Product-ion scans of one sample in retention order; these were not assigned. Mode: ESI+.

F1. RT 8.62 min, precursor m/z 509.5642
246.9028/26, 249.1176/332, 265.0734/112, 283.0392/159, 284.0583/51, 301.1732/37, 310.1820/46, 324.1781/28, 335.0530/32, 347.1158/29, 353.1524/89, 354.0499/36, 383.1781/41, 447.3534/101, 449.0533/44, 450.1780/25, 473.0639/51, 483.3017/30, 490.1526/42, 491.1321/999, 492.2452/236, 493.2272/135

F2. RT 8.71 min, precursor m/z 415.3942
117.1013/34, 119.0891/999, 120.1167/79, 127.0031/38, 133.0690/173, 145.0263/26, 151.0607/40, 216.9164/22, 247.0299/51, 251.1072/23, 259.0679/28, 277.0565/101, 279.0724/64, 295.0657/286, 397.1583/120, 398.1701/29

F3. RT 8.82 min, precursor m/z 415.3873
117.0608/39, 119.0803/999, 120.0705/98, 127.0106/60, 133.0540/122, 247.0072/49, 259.0408/32, 277.0400/166, 279.0755/61, 295.0783/279, 295.9846/28, 379.2455/28, 397.1694/145, 398.1678/33

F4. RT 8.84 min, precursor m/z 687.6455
245.0740/149, 273.0464/58, 284.1392/77, 291.0833/159, 398.1982/93, 415.2034/140, 425.0867/81, 425.3180/71, 426.1936/164, 427.2726/61, 443.1836/999, 444.2045/148, 445.2570/96, 461.1990/560, 462.2370/101, 499.0156/61, 528.1678/281, 529.1123/71, 641.2880/321, 642.3295/94, 651.2399/77, 669.2180/171

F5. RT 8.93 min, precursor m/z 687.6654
245.0940/182, 291.0286/192, 399.1740/124, 415.1557/282, 425.2552/313, 426.1984/116, 431.2457/112, 443.1997/999, 444.2544/306, 453.3116/148, 461.1952/726, 462.1972/219, 528.1769/343, 574.2101/288, 575.1939/119, 576.1750/729, 641.2308/280, 643.2486/141, 668.2823/190, 669.2830/436, 670.1582/194, 671.2876/120

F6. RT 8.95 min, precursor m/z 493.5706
219.1417/40, 247.1194/37, 267.0887/28, 295.1253/30, 301.1590/100, 346.1640/388, 347.1603/71, 349.1815/85, 393.4532/37, 394.1657/812, 395.1564/229, 422.1628/43, 448.2263/207, 449.2395/52, 465.2336/999, 465.8548/35, 466.2455/193

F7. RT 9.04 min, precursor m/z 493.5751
219.1358/63, 247.0839/28, 261.0965/33, 267.1290/30, 287.1086/41, 295.1122/51, 301.1925/98, 346.1578/303, 347.1180/63, 349.1870/77, 350.1595/31, 394.1571/689, 395.1224/186, 396.1419/36, 422.2670/26, 448.2124/159, 449.1918/60, 465.2184/999, 466.2021/224, 467.2238/54, 475.2115/74, 476.1735/26

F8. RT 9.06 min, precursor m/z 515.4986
188.2405/108, 209.1080/158, 309.1257/280, 379.9257/134, 380.9811/160, 385.0786/108, 396.1712/151, 415.1668/108, 444.1804/123, 453.1376/173, 456.2113/122, 470.3097/150, 471.1298/233, 478.4603/98, 479.1672/138, 487.2807/999, 488.2062/410, 496.1921/141, 497.2448/244, 498.3710/127, 499.0367/131, 507.7031/109

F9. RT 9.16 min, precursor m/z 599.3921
310.1104/200, 329.1258/237, 332.1363/209, 335.0973/197, 341.9279/224, 379.1299/261, 423.1085/281, 426.1608/238, 428.2237/184, 489.0981/503, 493.1824/193, 502.0763/242, 515.2389/512, 554.1507/242, 555.2196/999, 556.1838/372, 563.4377/255, 568.8259/185, 579.1284/268, 580.2055/688, 581.3187/347, 582.1448/238

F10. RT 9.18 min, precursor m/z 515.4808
329.1178/233, 334.0146/231, 380.0351/291, 382.0149/216, 389.1982/228, 396.1474/264, 397.1366/181, 453.1760/427, 469.1071/266, 470.0659/168, 471.1688/210, 479.1830/236, 485.2464/223, 487.2340/999, 488.2204/580, 489.2747/276, 496.2109/306, 496.9896/445, 497.2546/416, 498.1107/317, 507.1634/196, 513.2373/314

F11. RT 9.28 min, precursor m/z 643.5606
437.1334/169, 465.1104/78, 483.1078/91, 509.2585/79, 537.2295/93, 546.1153/67, 557.1920/64, 561.1218/62, 562.4917/68, 571.1938/87, 582.1899/70, 589.1725/577, 590.1761/333, 591.0360/78, 599.2861/146, 607.1548/999, 608.2120/411, 624.3839/123, 624.8177/88, 625.1476/888, 625.5149/135, 626.3011/257

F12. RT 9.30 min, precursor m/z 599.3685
313.1599/130, 328.1064/135, 329.1691/155, 371.0500/173, 405.0891/106, 487.6783/123, 512.1459/145, 537.2166/296, 555.2410/552, 556.2123/98, 560.1259/101, 561.1775/420, 562.1434/327, 563.1459/999, 564.1998/116, 565.1261/170, 579.2689/144, 579.5409/104, 580.2223/972, 581.1611/716, 582.2018/600, 588.9896/106

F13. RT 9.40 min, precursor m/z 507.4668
185.1397/28, 247.1373/45, 261.1243/50, 267.0753/70, 295.1078/53, 315.2276/87, 349.2017/50, 360.1948/362, 361.1952/88, 363.1579/49, 394.1451/543, 395.1884/93, 408.1327/603, 409.1436/150, 422.2283/32, 462.2280/219, 463.2130/113, 479.2626/999, 480.2473/274, 481.2251/45, 489.2313/263, 490.2032/49

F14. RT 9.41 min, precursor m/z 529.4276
252.1470/93, 255.0217/106, 297.0755/71, 317.0530/97, 351.0843/84, 359.0223/82, 388.1175/112, 416.1905/147, 466.0404/111, 467.1087/122, 469.0172/113, 473.9364/71, 481.0844/77, 483.4607/89, 484.8656/79, 487.2206/102, 501.2141/999, 502.2853/414, 509.9879/73, 510.3184/87, 511.1590/190, 513.2993/93

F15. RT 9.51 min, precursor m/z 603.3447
172.9759/94, 215.0403/116, 229.0453/368, 230.0068/44, 260.7460/33, 261.0206/167, 329.1806/111, 342.0521/100, 342.3548/218, 343.0406/999, 343.9548/157, 374.4597/80, 375.0155/260, 375.9221/36, 456.0042/56, 456.4223/44, 457.0582/45, 488.4843/32, 489.1687/257, 490.1592/47, 567.2112/35, 601.2010/32

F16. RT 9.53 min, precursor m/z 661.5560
269.1188/73, 301.0719/43, 365.1985/46, 383.1725/999, 384.1743/159, 385.1954/33, 415.1620/164, 416.1300/43, 497.2456/561, 498.2216/113, 499.3173/24, 529.1831/156, 530.2081/34, 547.1909/407, 548.2318/96

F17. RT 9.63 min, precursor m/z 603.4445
173.1431/97, 215.0360/165, 229.0712/415, 261.0776/255, 303.2534/97, 329.1243/106, 336.2142/94, 342.0875/144, 343.0662/999, 344.0061/201, 374.4229/125, 374.8327/171, 375.1913/198, 489.1681/276, 490.1383/94, 542.3053/110, 561.2605/130, 584.2048/149, 585.1699/165, 586.1738/121, 587.1657/100, 601.2612/118

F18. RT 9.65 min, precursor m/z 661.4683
269.1166/116, 357.0497/136, 383.1948/999, 384.2189/216, 415.1737/306, 495.1751/116, 497.2713/322, 511.1986/104, 529.2393/104, 547.2361/361, 600.2643/110, 602.0062/141, 615.3745/111, 624.2883/157, 625.3044/127, 642.0479/151, 642.4003/260, 643.2316/479, 643.4236/100, 644.0677/111, 644.3856/179, 645.4030/116

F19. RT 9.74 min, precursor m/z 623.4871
241.0616/59, 359.2098/47, 369.1611/437, 370.1208/95, 396.3658/43, 423.1748/999, 424.1873/94, 441.1493/76, 442.0908/36, 477.2140/320, 478.2111/66, 495.1761/315, 496.0814/40, 498.3343/40, 551.1467/715, 552.1629/214, 560.0220/49, 569.1520/656, 570.2083/115, 571.2292/53, 578.3718/60, 578.6962/60

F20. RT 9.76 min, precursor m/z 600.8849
183.0747/44, 201.0527/161, 329.0916/140, 383.1537/61, 384.1685/28, 401.1502/326, 402.1772/90, 409.0328/25, 493.3569/20, 511.1964/87, 529.1380/135, 530.2369/28, 546.1157/22, 566.2617/32, 581.1809/30, 582.3518/26, 583.2664/112, 584.3363/25, 599.2384/999

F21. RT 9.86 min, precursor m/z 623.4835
351.1701/212, 369.1348/449, 423.1626/709, 424.1802/171, 424.4470/198, 441.2345/243, 477.1495/491, 495.2648/665, 511.1299/215, 512.1318/157, 551.2047/711, 569.2228/844, 570.2966/220, 577.2890/205, 588.3917/255, 603.6124/181, 604.2975/910, 605.3260/419, 606.4064/765, 607.3275/418, 614.1636/179, 621.3798/999

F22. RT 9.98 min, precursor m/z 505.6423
189.0077/37, 299.1493/225, 305.1099/63, 348.1333/56, 349.1438/522, 350.1990/82, 360.1736/37, 375.2632/38, 408.1468/32, 444.1289/32, 459.3109/182, 461.3668/49, 469.2711/81, 479.2421/49, 486.2859/103, 487.2674/204, 487.7784/24, 488.2773/62, 488.5483/27, 489.2172/999, 490.2195/159, 496.7490/43

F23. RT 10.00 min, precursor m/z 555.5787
317.2723/96, 325.3473/99, 328.2062/171, 336.1860/126, 345.0948/200, 379.1992/145, 397.2412/116, 400.1755/121, 425.2238/175, 426.3491/148, 473.0725/122, 493.1239/110, 511.2840/498, 512.1547/146, 519.3357/115, 520.3057/361, 521.3343/271, 536.0773/207, 536.3347/205, 537.2775/356, 538.2513/999, 539.3564/524

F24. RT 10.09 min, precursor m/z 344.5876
102.1136/606, 103.1410/33, 119.0530/25, 120.1055/999, 121.0972/32, 163.0575/114, 195.1156/49, 214.9592/27, 225.1161/48, 240.1926/94, 269.0578/33, 282.2953/88, 300.2929/845, 300.7610/26, 301.2485/153, 303.0228/23, 311.1466/22, 325.2720/34

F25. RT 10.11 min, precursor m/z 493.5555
218.0286/166, 227.0883/79, 233.1223/284, 236.1390/456, 246.9805/140, 265.0298/328, 267.0910/284, 283.0023/722, 284.0369/309, 317.1835/62, 337.0118/96, 346.1838/68, 431.1207/88, 465.2323/130, 466.0880/77, 474.1542/138, 474.3862/99, 475.1656/999, 476.0811/215, 476.2462/66, 477.2292/218, 484.3346/125

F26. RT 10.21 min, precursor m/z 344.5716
102.1285/531, 120.1045/999, 120.9883/99, 163.0421/491, 184.1775/95, 187.1840/269, 213.0459/78, 240.1624/460, 244.9464/97, 269.0553/92, 282.3543/120, 298.2588/110, 300.2984/622, 301.2769/222, 308.1683/124, 325.1631/281, 325.8947/70, 326.3060/216, 329.2956/84, 333.1238/143, 341.8345/74, 342.3759/129

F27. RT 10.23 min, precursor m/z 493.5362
218.0863/219, 227.1144/191, 236.0861/706, 243.1308/314, 265.0956/147, 266.9406/188, 283.0717/216, 348.1000/277, 349.1537/115, 381.1690/999, 394.1432/676, 395.1154/208, 409.1597/137, 435.2330/113, 448.2771/215, 457.1707/254, 465.1934/560, 466.2030/139, 474.2354/349, 475.3080/488, 476.1989/345, 477.3468/269

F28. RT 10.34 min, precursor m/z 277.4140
107.0750/316, 119.0603/241, 121.1348/304, 133.1108/241, 135.1222/623, 147.1292/369, 149.1013/530, 161.1533/616, 163.1378/270, 165.0985/473, 171.1315/340, 175.0599/412, 177.1039/245, 179.1158/827, 185.1291/290, 199.0918/269, 207.1174/430, 217.1433/249, 221.1413/329, 231.1952/397, 241.1798/814, 259.2092/999

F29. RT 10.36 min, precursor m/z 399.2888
147.1845/65, 177.0236/61, 199.0256/417, 225.0862/79, 236.0844/52, 284.1052/66, 296.2118/211, 299.1147/999, 313.2679/57, 337.0989/65, 338.3611/416, 339.3772/214, 341.2015/59, 342.1661/137, 353.0951/63, 354.2330/89, 379.2534/292, 380.2582/441, 381.2117/172, 383.1051/77, 385.6970/77, 389.7405/61

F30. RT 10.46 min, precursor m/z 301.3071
169.1778/40, 170.9531/195, 171.9283/44, 188.0730/116, 188.9591/57, 225.1467/38, 240.8662/35, 241.0928/25, 245.0150/999, 253.0848/42, 254.1156/58, 256.1779/35, 258.1784/31, 267.1780/40, 270.3345/34, 281.1675/49, 282.0897/180, 282.3083/107, 283.1655/63, 284.2381/91, 285.2610/136

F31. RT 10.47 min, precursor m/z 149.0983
120.9232/999

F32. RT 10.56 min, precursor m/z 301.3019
147.0015/263, 161.9285/101, 169.0849/32, 171.0843/132, 177.0218/46, 192.1786/93, 200.9301/65, 215.0526/37, 218.9901/90, 239.2714/45, 241.1468/75, 245.0688/999, 253.1481/158, 257.1832/192, 258.0842/54, 263.0770/129, 264.9907/118, 271.1785/184, 274.2443/145, 281.2094/91, 282.1283/113, 298.9661/33

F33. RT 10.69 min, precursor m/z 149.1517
105.0479/239, 128.9062/57, 130.8955/999

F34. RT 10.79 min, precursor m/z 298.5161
123.1364/534, 149.0114/22, 164.0169/105, 177.1984/23, 203.1767/80, 239.0725/42, 241.1360/88, 243.1478/706, 252.8658/330, 268.3344/319, 269.1470/143, 279.1573/999, 280.2668/839

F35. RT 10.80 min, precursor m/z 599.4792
219.1785/45, 243.1553/44, 347.0844/49, 379.3003/75, 396.1539/55, 433.0205/41, 461.9309/46, 501.3340/49, 511.2636/89, 512.2208/72, 551.9716/55, 555.1722/136, 564.4082/98, 571.4033/130, 579.4183/49, 580.3569/195, 581.3582/999, 582.3385/335, 582.5084/137, 583.3457/120, 589.3093/48, 597.3241/44

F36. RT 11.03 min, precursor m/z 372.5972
120.1265/871, 135.0220/48, 176.9909/40, 229.1467/54, 231.1826/45, 246.1158/34, 257.0843/32, 269.2290/62, 283.2719/65, 303.2094/61, 319.2635/51, 326.3053/43, 326.8376/65, 328.3807/999, 329.3624/309, 330.3446/53, 335.2409/71, 337.1643/67, 341.1780/33, 353.2984/80, 354.1613/41, 354.7765/89

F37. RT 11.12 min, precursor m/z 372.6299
120.0639/207, 199.9594/39, 223.1470/46, 249.1301/40, 259.0459/38, 261.1698/60, 268.2951/114, 269.2554/49, 283.2645/43, 288.9907/49, 309.1136/43, 310.3235/47, 325.3090/47, 328.3587/371, 331.3033/43, 335.2455/70, 343.1632/53, 353.2603/999, 354.0856/51, 354.3493/185, 354.9360/43, 355.2683/85

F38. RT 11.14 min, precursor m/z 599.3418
301.0795/32, 343.1166/25, 344.2224/37, 370.2406/24, 371.1627/25, 375.4252/32, 383.1853/26, 384.3339/34, 473.2313/40, 511.3674/30, 512.2703/35, 555.2452/63, 556.1761/25, 562.1497/24, 564.4314/34, 571.3835/48, 579.2865/24, 580.2045/55, 581.3901/999, 582.3694/400, 583.2999/67, 586.6162/28

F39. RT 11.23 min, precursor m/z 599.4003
177.0869/81, 344.2306/95, 361.1478/109, 371.0663/174, 378.1618/89, 379.2149/94, 383.3810/82, 415.2595/130, 473.2165/113, 473.4061/96, 474.3085/98, 511.1102/106, 517.3770/103, 518.4186/169, 537.2720/111, 555.2982/286, 572.4908/81, 580.1567/157, 580.4103/98, 581.3363/455, 582.3748/999, 583.4078/899

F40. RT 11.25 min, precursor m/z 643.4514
459.1622/57, 517.3857/112, 518.3679/58, 556.1626/24, 561.3102/31, 570.3221/22, 581.3057/26, 594.4653/37, 598.2467/31, 599.2918/62, 600.2625/37, 607.4080/82, 612.4058/28, 615.4228/21, 623.3707/79, 624.4156/226, 625.3806/999, 626.3883/404, 627.3296/142

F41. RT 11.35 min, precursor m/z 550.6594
171.0536/33, 197.0223/38, 236.0833/999, 236.9963/62, 238.0707/125, 294.2070/81, 336.1469/39, 344.0531/35, 380.2998/44, 396.3033/49, 404.9600/49, 448.3599/123, 464.0592/56, 505.1743/41, 505.4586/57, 521.4281/35, 532.2953/126, 533.2262/394, 533.4199/31, 534.2972/127, 536.0933/36, 541.7723/34

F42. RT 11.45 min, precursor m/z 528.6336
171.1312/46, 172.1001/24, 255.0954/67, 272.1173/37, 273.0787/102, 481.1111/28, 483.3062/41, 500.3783/28, 509.3289/63, 510.3636/999, 511.3709/462, 512.3190/113

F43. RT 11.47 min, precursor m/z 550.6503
236.0786/415, 237.0602/65, 238.0250/29, 239.0895/29, 294.0502/66, 321.2523/52, 323.2532/387, 324.2778/103, 343.1629/57, 422.0326/30, 425.1929/50, 439.3659/128, 452.2767/34, 467.1982/55, 513.2373/68, 515.2943/50, 531.2720/86, 532.0347/53, 532.3035/77, 533.2206/999, 534.2462/211, 535.2825/32

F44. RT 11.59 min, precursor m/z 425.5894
178.9714/49, 215.1296/67, 217.1615/52, 255.1595/183, 273.1819/57, 281.0519/122, 282.1183/49, 283.0845/56, 301.1093/325, 307.1670/74, 311.1783/69, 320.2209/76, 327.1788/153, 365.1458/999, 366.1990/119, 379.2709/61, 388.2352/83, 389.2419/105, 407.2451/730, 408.1986/156, 409.2750/127, 424.0737/61

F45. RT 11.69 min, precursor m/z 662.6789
218.0959/124, 236.0057/57, 336.1148/764, 337.1331/190, 354.2230/82, 449.2442/290, 450.2149/97, 463.1534/29, 467.2930/27, 477.3335/25, 481.2119/43, 485.1781/23, 543.2406/38, 549.2584/999, 550.2473/242, 551.2369/34, 607.3312/51, 608.0066/24, 632.0920/21, 644.4208/22, 645.2496/31, 646.2729/41

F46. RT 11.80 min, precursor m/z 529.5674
154.0729/26, 171.0777/201, 200.1189/63, 255.1019/216, 273.1301/43, 310.2260/37, 312.2600/115, 313.2264/51, 337.1789/54, 349.1992/59, 355.2871/35, 428.3924/24, 466.3877/28, 482.3665/34, 484.3126/25, 498.3593/45, 510.3525/295, 510.9064/40, 511.3468/999, 512.3123/252, 512.4825/59, 513.2211/29

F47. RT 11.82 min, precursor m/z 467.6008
149.0193/24, 159.1425/21, 183.0868/68, 184.0480/24, 191.2082/21, 240.0843/22, 263.1477/23, 283.0539/41, 285.1589/34, 295.2718/22, 307.1369/392, 308.1084/41, 325.1776/999, 326.2111/271, 327.3575/35, 365.4183/29, 408.0986/38, 423.3015/21, 448.0479/34, 449.2966/95, 450.2201/24, 451.2381/74

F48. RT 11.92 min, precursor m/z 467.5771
183.0066/78, 280.1823/78, 307.1942/326, 308.1846/70, 325.1626/999, 326.2797/280, 327.2548/108, 355.1441/149, 394.9261/86, 408.0557/107, 409.1211/65, 412.3495/96, 420.2643/70, 421.3033/76, 422.3098/113, 423.1484/69, 426.3265/101, 448.2632/142, 449.3027/196, 450.2687/185, 451.2134/168, 451.4314/95

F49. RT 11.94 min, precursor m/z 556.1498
254.0222/52, 283.3195/52, 300.0938/64, 307.0309/56, 311.3846/52, 372.3067/66, 409.9732/55, 412.2182/57, 429.3360/50, 456.1721/130, 493.1109/99, 495.1700/81, 510.4049/95, 511.0914/100, 511.3674/78, 535.5635/67, 536.2381/112, 536.4890/56, 537.2839/138, 538.3704/999, 539.2588/390, 540.2810/74

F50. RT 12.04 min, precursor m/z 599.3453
276.9973/171, 320.1185/282, 321.0129/147, 330.1656/119, 332.0271/249, 334.1428/131, 361.2523/164, 411.1652/155, 415.3250/231, 449.2832/143, 471.3795/120, 493.3440/163, 511.2188/264, 535.3696/347, 537.2313/260, 540.3828/150, 555.2036/719, 579.1974/136, 580.3893/475, 581.2452/542, 582.2416/999, 583.2731/235

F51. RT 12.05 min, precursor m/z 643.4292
215.2733/188, 391.1833/144, 417.2523/262, 424.1479/151, 493.2491/168, 537.3530/153, 556.1635/279, 581.2566/163, 583.4255/196, 585.1492/145, 598.1417/341, 599.2476/720, 600.2838/268, 606.2893/170, 608.4096/192, 615.3262/173, 623.3349/575, 624.2924/898, 625.3707/999, 626.3243/765, 627.4868/332, 641.2017/197

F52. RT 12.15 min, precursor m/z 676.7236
218.0966/147, 219.0622/30, 232.1656/77, 233.0886/36, 250.1139/30, 336.1642/946, 337.1135/128, 341.3343/30, 350.1697/433, 351.1449/103, 354.1375/88, 368.1835/63, 449.1686/110, 450.1576/41, 463.2213/282, 464.1955/77, 549.2634/562, 550.2339/154, 551.2333/32, 563.2590/999, 564.2561/287, 565.2743/29

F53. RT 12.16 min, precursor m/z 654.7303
196.1161/665, 197.1634/210, 210.0818/999, 211.1079/121, 214.1242/611, 228.1063/168, 329.1157/89, 441.2710/264, 444.4295/80, 465.4561/82, 527.2533/203, 528.2271/166, 541.2216/440, 542.2959/80, 551.9905/89, 589.6787/88, 631.2992/99, 635.3815/97, 636.3854/193, 637.2935/410, 638.4156/198, 652.6490/91

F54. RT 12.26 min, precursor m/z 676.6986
218.1086/222, 232.1536/110, 236.0518/91, 336.1235/999, 337.1620/218, 350.1569/602, 351.1260/139, 449.2663/202, 463.1519/268, 481.2278/156, 549.2750/519, 550.2479/112, 557.3811/86, 563.2601/892, 564.2991/220, 630.4057/200, 631.3616/112, 632.4170/87, 641.0411/83, 657.3275/95, 658.4519/141, 659.3828/108

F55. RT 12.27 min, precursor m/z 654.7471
196.1758/300, 210.1174/517, 353.1678/141, 377.2357/146, 400.3957/129, 427.3446/127, 441.2410/144, 459.2152/236, 527.2331/199, 539.3450/133, 541.2294/292, 571.1671/128, 574.1270/136, 594.2302/144, 598.6792/134, 611.4520/161, 617.0602/135, 619.2361/138, 635.4056/607, 636.3393/544, 637.3593/750, 638.4338/999

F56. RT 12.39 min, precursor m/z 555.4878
244.0988/44, 255.0737/50, 300.2753/70, 371.2043/70, 385.2375/46, 419.1102/325, 420.1222/221, 421.1919/47, 422.1893/45, 509.2448/78, 511.2328/165, 512.1157/64, 520.4895/45, 523.4202/50, 534.6485/51, 536.3485/177, 537.4338/137, 538.3641/999, 538.8490/42, 539.1844/130, 539.3943/126, 553.1146/76

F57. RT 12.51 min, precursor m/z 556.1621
255.0838/31, 272.1415/47, 273.1756/33, 412.3370/23, 420.1311/27, 511.5377/24, 538.3687/999, 539.3706/396, 540.2820/29

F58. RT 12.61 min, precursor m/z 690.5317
218.1021/63, 232.1169/165, 250.1735/47, 336.1326/496, 337.1002/97, 350.1696/999, 351.2112/181, 354.1635/125, 368.1540/122, 410.1469/112, 463.2255/195, 464.2527/62, 477.2676/145, 478.2436/65, 524.2600/114, 524.7570/56, 525.2836/102, 563.2594/880, 564.2523/225, 577.3053/583, 578.2772/107, 688.2704/286

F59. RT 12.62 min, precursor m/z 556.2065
195.0533/62, 273.0128/75, 279.0914/66, 300.1846/99, 323.2440/61, 341.0531/62, 376.1718/72, 377.2707/70, 429.6549/72, 467.1818/78, 483.2244/60, 509.2405/87, 511.2639/221, 512.1949/76, 521.4291/69, 528.3789/135, 536.2764/143, 537.2212/170, 538.4285/999, 538.9741/62, 539.3368/593, 540.3425/69

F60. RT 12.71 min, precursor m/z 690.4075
218.0585/21, 232.1228/40, 336.1277/160, 337.1680/52, 350.1889/225, 351.2563/33, 408.1503/44, 410.1751/154, 411.1579/60, 463.3224/49, 477.2527/55, 563.2926/196, 564.3007/51, 571.3278/35, 577.3580/111, 578.2086/24, 635.4921/24, 670.3527/37, 671.2334/59, 672.3856/49, 673.4305/38, 688.3046/999

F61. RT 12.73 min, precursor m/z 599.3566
269.2208/216, 325.2016/214, 342.2562/808, 391.0695/252, 413.0927/236, 415.2444/284, 494.2988/209, 501.3336/221, 506.4913/275, 509.1510/214, 537.2781/210, 555.2675/612, 556.2097/288, 564.3845/266, 579.3057/823, 580.4130/999, 580.8223/405, 581.1460/301, 581.5365/618, 582.0140/213, 582.3605/318, 588.7644/423

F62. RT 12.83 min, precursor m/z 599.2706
287.1477/171, 377.2615/205, 391.3062/189, 415.2239/411, 423.1711/223, 449.2011/182, 461.0990/235, 467.2631/177, 512.2363/238, 536.3560/185, 537.1549/214, 553.2787/291, 555.2269/870, 556.1877/335, 563.3807/175, 575.4846/173, 579.3800/695, 580.2428/306, 580.5222/289, 581.3275/999, 582.4263/287, 583.3692/264

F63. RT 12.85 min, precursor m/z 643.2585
371.1849/112, 388.1639/76, 389.1341/80, 463.1972/113, 511.2389/68, 556.3201/127, 557.1901/68, 582.2790/57, 597.1537/98, 598.2008/72, 599.1702/330, 600.1877/92, 601.1589/88, 605.3814/123, 623.3226/999, 624.3248/343, 625.3558/209, 626.3141/92, 626.5604/82, 631.8303/60, 632.8031/57, 641.3672/78

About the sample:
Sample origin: Fungi
Instrument: amaZon X
Preparation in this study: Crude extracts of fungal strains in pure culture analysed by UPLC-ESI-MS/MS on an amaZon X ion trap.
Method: UPLC-ESI-MS/MS, amaZon X
Material: crude extract of pure fungal culture
Setting: root endosphere isolate
Title: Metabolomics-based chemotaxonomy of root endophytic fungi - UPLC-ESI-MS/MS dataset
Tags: Endophytes, Fungi
MassIVE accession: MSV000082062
